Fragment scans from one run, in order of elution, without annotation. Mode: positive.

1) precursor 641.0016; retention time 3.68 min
BEGIN PEAKS
602.025[100]
603.022[20]
603.118[12]
480.801[11]
584.033[11]
458.908[10]
329.984[9]
509.239[9]
582.025[8]
491.527[8]
529.697[8]
537.195[8]
462.967[8]
350.952[7]
565.046[7]
337.207[7]
597.326[7]
630.995[7]
558.432[6]
517.995[6]
497.766[6]
451.868[6]
END PEAKS

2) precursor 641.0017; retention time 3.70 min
BEGIN PEAKS
602.022[100]
641.002[33]
395.109[18]
394.867[15]
455.231[14]
619.973[14]
388.977[13]
448.820[13]
275.005[12]
583.001[11]
310.001[11]
399.149[11]
449.809[11]
468.902[11]
526.030[11]
143.064[10]
416.193[10]
354.217[10]
390.986[10]
453.027[10]
378.769[9]
318.976[9]
END PEAKS

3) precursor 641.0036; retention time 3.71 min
BEGIN PEAKS
602.024[100]
540.005[15]
582.008[11]
518.001[10]
298.987[10]
602.995[10]
341.158[8]
562.036[8]
204.910[7]
561.288[7]
215.012[7]
582.042[7]
523.034[7]
311.159[7]
289.857[7]
213.128[6]
270.975[6]
631.042[6]
604.027[6]
337.101[5]
306.026[5]
164.948[5]
END PEAKS

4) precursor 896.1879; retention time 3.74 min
BEGIN PEAKS
275.162[100]
644.018[35]
276.164[28]
277.175[25]
272.130[13]
250.943[13]
645.007[11]
240.077[11]
278.192[10]
377.216[10]
626.772[9]
557.345[9]
627.073[9]
643.942[9]
711.879[9]
732.005[8]
638.110[8]
192.884[8]
343.080[8]
795.031[8]
558.939[8]
603.029[8]
END PEAKS

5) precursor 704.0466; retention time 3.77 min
BEGIN PEAKS
644.020[100]
602.018[31]
135.040[18]
433.107[15]
231.064[15]
645.007[15]
615.243[14]
341.014[13]
374.928[13]
485.250[13]
461.174[12]
449.009[12]
507.197[12]
573.956[11]
623.042[11]
535.174[11]
160.923[10]
511.112[10]
493.018[10]
655.029[10]
291.015[10]
377.101[10]
END PEAKS

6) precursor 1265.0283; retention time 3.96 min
BEGIN PEAKS
644.019[100]
525.173[14]
146.059[14]
894.311[14]
644.982[13]
138.901[11]
980.850[9]
993.889[9]
627.034[8]
1152.900[8]
580.794[7]
608.025[7]
954.451[7]
644.768[7]
921.261[6]
942.760[6]
616.712[6]
1141.312[6]
556.820[6]
759.193[6]
850.674[5]
END PEAKS

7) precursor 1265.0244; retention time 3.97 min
BEGIN PEAKS
644.015[100]
1122.490[15]
174.875[13]
317.070[11]
1243.757[10]
888.830[10]
320.366[10]
318.091[9]
1106.511[8]
1002.963[7]
1170.930[7]
1164.860[7]
1126.753[7]
598.976[6]
376.097[6]
1071.722[5]
459.999[5]
1096.487[5]
1159.704[5]
526.842[5]
997.255[4]
END PEAKS

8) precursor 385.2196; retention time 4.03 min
BEGIN PEAKS
385.225[100]
247.847[14]
381.174[9]
344.964[9]
237.091[8]
348.024[8]
327.021[7]
184.833[7]
288.171[6]
375.216[6]
159.112[5]
END PEAKS

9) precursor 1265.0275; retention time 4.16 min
BEGIN PEAKS
644.007[100]
305.047[17]
277.135[16]
645.013[13]
158.965[12]
140.906[12]
832.382[11]
819.026[11]
437.304[11]
624.864[10]
823.619[10]
475.198[10]
547.217[10]
207.062[9]
852.862[9]
1102.638[9]
1160.453[9]
643.888[8]
834.831[8]
372.856[8]
1030.918[8]
954.582[7]
END PEAKS

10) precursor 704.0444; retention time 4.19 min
BEGIN PEAKS
644.000[100]
623.950[23]
198.935[16]
644.998[16]
623.048[15]
367.236[14]
627.126[14]
601.998[14]
369.952[13]
404.988[13]
267.001[13]
633.978[12]
583.044[12]
351.210[12]
232.929[12]
280.938[12]
349.168[11]
549.217[11]
602.042[10]
666.987[10]
498.016[9]
569.707[9]
END PEAKS

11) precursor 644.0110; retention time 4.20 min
BEGIN PEAKS
644.012[100]
602.026[34]
298.031[23]
254.153[19]
177.116[17]
621.948[15]
380.015[13]
102.066[13]
336.950[13]
98.966[13]
144.104[12]
309.190[12]
525.216[12]
517.991[12]
601.918[12]
460.986[11]
406.998[11]
435.975[11]
557.952[10]
604.034[10]
351.954[10]
268.872[9]
END PEAKS

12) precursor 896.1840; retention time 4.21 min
BEGIN PEAKS
275.161[100]
644.018[20]
245.094[14]
274.105[12]
272.954[12]
787.048[12]
144.993[11]
446.041[11]
492.987[10]
300.865[10]
819.430[9]
516.302[9]
279.191[8]
500.164[8]
558.764[8]
543.716[7]
597.271[7]
525.879[7]
644.994[6]
825.008[6]
401.191[6]
733.327[5]
END PEAKS

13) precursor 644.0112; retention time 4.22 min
BEGIN PEAKS
644.005[100]
602.027[71]
254.934[17]
485.590[15]
549.165[15]
519.996[13]
432.854[13]
622.094[13]
640.059[13]
381.922[12]
603.019[12]
540.021[12]
631.007[12]
579.259[12]
236.877[11]
392.282[11]
266.103[11]
384.235[10]
456.996[10]
499.150[10]
230.924[10]
542.008[9]
END PEAKS

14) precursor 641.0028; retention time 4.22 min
BEGIN PEAKS
602.021[100]
146.078[33]
603.038[33]
602.362[30]
449.818[20]
163.206[20]
548.148[18]
310.983[17]
622.040[17]
583.040[16]
604.014[16]
597.974[16]
253.182[16]
605.171[16]
540.001[15]
557.971[15]
526.748[15]
439.993[14]
346.153[14]
619.956[13]
591.140[12]
432.941[11]
END PEAKS

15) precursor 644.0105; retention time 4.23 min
BEGIN PEAKS
602.023[100]
644.012[61]
641.494[19]
209.175[14]
640.998[14]
518.023[14]
290.002[13]
248.965[13]
231.093[12]
443.315[12]
602.140[12]
435.969[12]
377.207[12]
270.946[11]
373.962[11]
518.993[10]
487.165[9]
418.992[9]
503.130[9]
642.009[9]
517.985[9]
392.861[8]
END PEAKS

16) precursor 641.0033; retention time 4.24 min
BEGIN PEAKS
602.026[100]
177.112[34]
265.166[32]
603.032[30]
162.058[26]
631.485[21]
473.880[19]
317.061[18]
379.119[17]
369.083[17]
595.428[16]
436.679[16]
146.093[16]
351.161[16]
581.979[16]
313.080[15]
601.963[15]
293.832[15]
387.240[14]
467.238[14]
412.138[13]
562.942[13]
END PEAKS

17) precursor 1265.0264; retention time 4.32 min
BEGIN PEAKS
644.009[100]
645.013[31]
157.078[19]
646.025[13]
886.297[13]
837.575[13]
976.487[11]
712.851[10]
815.457[9]
295.087[9]
905.132[8]
1119.556[8]
576.896[7]
811.394[7]
622.031[7]
1257.744[7]
622.284[7]
1089.148[7]
1207.774[7]
666.224[6]
971.493[6]
279.153[5]
END PEAKS

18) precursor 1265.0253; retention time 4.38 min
BEGIN PEAKS
644.013[100]
645.009[16]
999.069[10]
622.029[10]
646.004[10]
601.021[9]
548.701[9]
886.595[9]
359.119[8]
825.025[8]
873.876[8]
410.722[7]
665.730[7]
525.016[7]
993.085[7]
1121.721[6]
745.260[6]
858.812[6]
574.945[6]
1142.850[5]
423.853[5]
1096.004[5]
END PEAKS

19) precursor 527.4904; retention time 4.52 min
BEGIN PEAKS
133.088[100]
115.075[31]
177.110[28]
286.106[15]
117.094[15]
131.068[15]
166.095[14]
223.118[14]
184.167[14]
152.063[13]
221.140[13]
144.079[13]
259.141[12]
292.128[12]
196.087[12]
354.137[11]
437.150[10]
233.070[9]
370.904[9]
336.815[9]
497.217[8]
159.022[8]
END PEAKS

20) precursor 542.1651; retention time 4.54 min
BEGIN PEAKS
133.083[100]
124.079[52]
177.107[47]
221.134[26]
183.852[26]
188.104[25]
371.219[25]
237.016[24]
526.301[21]
511.674[21]
210.113[20]
429.002[20]
235.083[20]
319.844[19]
133.136[19]
245.148[19]
166.090[18]
134.084[17]
232.128[17]
471.757[17]
172.954[17]
374.858[17]
END PEAKS

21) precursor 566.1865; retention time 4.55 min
BEGIN PEAKS
133.086[100]
177.111[38]
221.134[31]
146.095[29]
102.071[21]
315.155[12]
309.191[12]
381.203[12]
482.256[11]
117.089[11]
391.193[10]
359.247[10]
155.091[10]
306.161[10]
111.073[10]
241.096[9]
124.074[9]
133.065[9]
469.747[9]
371.684[9]
515.773[9]
220.128[9]
END PEAKS

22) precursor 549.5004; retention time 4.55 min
BEGIN PEAKS
133.084[100]
177.111[38]
102.071[29]
124.077[27]
546.277[16]
111.077[15]
394.208[15]
277.150[14]
198.954[14]
155.101[14]
351.183[13]
199.095[13]
402.183[12]
481.256[12]
415.249[12]
309.184[12]
144.073[11]
218.109[11]
232.125[11]
265.164[11]
115.073[10]
221.150[10]
END PEAKS

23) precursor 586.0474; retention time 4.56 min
BEGIN PEAKS
133.084[100]
177.109[97]
265.159[32]
558.010[29]
174.068[24]
190.096[23]
221.144[22]
144.076[20]
586.047[20]
111.072[19]
166.092[18]
292.137[18]
233.075[17]
415.257[17]
221.117[17]
196.080[16]
146.092[16]
220.093[15]
437.235[14]
403.206[14]
113.060[14]
176.099[14]
END PEAKS

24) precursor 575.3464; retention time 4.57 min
BEGIN PEAKS
133.084[100]
177.111[80]
146.092[27]
168.106[20]
221.137[20]
102.065[15]
166.080[14]
175.107[14]
111.070[12]
436.234[12]
254.148[12]
293.137[12]
482.262[11]
117.081[11]
403.203[10]
457.115[10]
493.736[10]
525.304[10]
113.061[10]
233.066[10]
469.751[10]
161.121[10]
END PEAKS

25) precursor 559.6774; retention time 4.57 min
BEGIN PEAKS
177.113[100]
133.085[96]
124.072[36]
190.123[34]
131.067[34]
221.136[33]
115.077[27]
309.190[26]
321.017[24]
177.150[22]
168.104[21]
102.069[20]
216.045[19]
144.084[19]
129.052[19]
438.243[18]
436.942[16]
134.088[16]
552.289[16]
141.090[16]
336.164[15]
514.265[15]
END PEAKS

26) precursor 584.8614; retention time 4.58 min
BEGIN PEAKS
133.085[100]
177.111[48]
102.065[26]
221.133[14]
146.093[13]
124.077[13]
190.123[13]
113.056[11]
174.073[10]
219.122[10]
144.077[9]
287.149[9]
557.311[9]
559.017[9]
178.117[8]
291.184[8]
558.009[8]
97.064[8]
503.305[8]
547.316[8]
166.095[7]
165.068[7]
END PEAKS

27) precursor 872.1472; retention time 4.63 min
BEGIN PEAKS
251.124[100]
644.011[71]
252.128[32]
170.898[11]
360.076[11]
133.087[10]
287.004[9]
465.074[9]
584.962[9]
249.148[9]
383.236[8]
541.287[8]
678.270[8]
409.981[7]
412.908[7]
689.019[7]
721.192[7]
268.878[7]
596.857[7]
727.116[7]
620.072[7]
645.018[7]
END PEAKS

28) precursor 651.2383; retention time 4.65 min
BEGIN PEAKS
133.084[100]
177.111[23]
134.088[16]
315.157[16]
616.010[16]
102.063[16]
413.903[16]
131.058[15]
287.134[14]
506.800[14]
206.940[14]
254.826[13]
214.917[13]
599.288[13]
193.065[12]
331.171[12]
583.125[12]
124.079[12]
184.072[11]
251.121[11]
602.033[11]
281.890[9]
END PEAKS

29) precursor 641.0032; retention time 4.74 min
BEGIN PEAKS
602.024[100]
102.067[19]
124.080[17]
538.055[17]
401.009[14]
130.065[14]
540.013[13]
582.014[13]
221.144[13]
622.017[12]
205.975[12]
119.049[12]
483.045[10]
270.857[10]
622.171[10]
397.217[10]
451.109[8]
393.018[8]
581.932[8]
603.050[8]
619.962[7]
538.957[6]
END PEAKS

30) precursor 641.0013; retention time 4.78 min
BEGIN PEAKS
602.022[100]
603.024[29]
517.999[25]
540.017[22]
477.675[19]
337.993[18]
133.966[18]
269.940[17]
584.169[17]
597.942[17]
327.049[16]
223.109[16]
537.875[15]
622.009[15]
603.080[15]
601.889[14]
558.005[13]
468.059[12]
221.920[12]
480.984[11]
623.988[11]
585.261[11]
END PEAKS

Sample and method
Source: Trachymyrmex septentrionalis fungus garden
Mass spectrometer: maXis
Study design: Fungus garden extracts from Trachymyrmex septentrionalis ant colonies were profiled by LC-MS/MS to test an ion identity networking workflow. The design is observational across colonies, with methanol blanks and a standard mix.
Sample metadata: method: reverse phase C18, ESI positive, maXis Q-TOF; material: fungus garden; latitude and longitude as deposited: 33.08 N, 81.77 W; extract: dichloromethane-methanol 2:1
Data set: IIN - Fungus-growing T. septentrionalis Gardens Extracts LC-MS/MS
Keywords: Trachymyrmex septentrionalis, Fungus-growing ants
